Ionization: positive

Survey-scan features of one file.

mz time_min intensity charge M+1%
421.340 17.77 2.0e2 - -
459.347 17.77 1.9e2 - -
658.510 17.77 1.8e2 - -
634.606 17.77 1.8e2 - -
519.440 17.77 2.7e2 - -
449.370 17.77 2.2e2 - -
499.393 17.77 2.0e2 - -
561.489 17.77 1.9e2 - -
433.340 17.77 1.9e2 - -
525.493 17.77 1.8e2 - -
475.385 17.78 2.7e2 - -
527.841 17.78 2.7e2 1 31
487.381 17.78 2.2e2 - -
617.510 17.78 2.1e2 - -
615.505 17.78 1.9e2 - -
431.325 17.78 1.8e2 - -
526.422 17.79 1.8e2 - -
486.813 17.80 4.1e2 1 37
490.804 17.81 1.9e3 1 28
449.781 17.81 9.3e2 - -
467.793 17.81 6.0e2 - -
494.806 17.81 3.4e2 - -
308.872 17.82 7.9e2 - -
102.506 17.82 7.7e2 - -
105.961 17.82 5.0e2 - -
103.506 17.82 4.9e2 - -
192.975 17.82 4.6e2 - -
152.951 17.82 3.8e2 - -
107.960 17.82 3.6e2 - -
104.505 17.82 3.5e2 - -
171.984 17.82 3.3e2 - -
194.974 17.82 3.3e2 - -
109.961 17.82 2.7e2 - -
287.852 17.83 2.7e2 - -
289.848 17.83 2.6e2 - -
145.922 17.83 1.8e2 - -
184.945 17.83 4.0e2 - -
186.954 17.83 3.1e2 - -
172.953 17.84 6.4e2 - -
141.920 17.84 4.1e2 - -
131.928 17.85 3.7e2 - -
241.881 17.87 2.0e2 1 22
110.016 17.88 3.8e2 - -
151.949 17.89 2.8e2 - -
158.957 17.90 6.9e2 - -
149.951 17.91 4.4e2 - -
153.949 17.91 2.0e2 - -
303.877 17.91 1.8e2 - -
182.979 17.92 4.9e2 - -
128.950 17.92 2.8e2 - -
130.964 17.93 3.6e2 - -
295.877 17.93 2.1e2 - -
111.975 17.94 2.1e2 - -
154.986 17.96 4.1e2 - -
141.952 17.98 8.6e2 - -
113.957 17.99 8.2e2 - -
258.879 17.99 3.3e2 1 25
287.883 18.02 2.9e2 - -
246.859 18.07 2.4e2 - -
246.857 18.11 2.5e2 - -
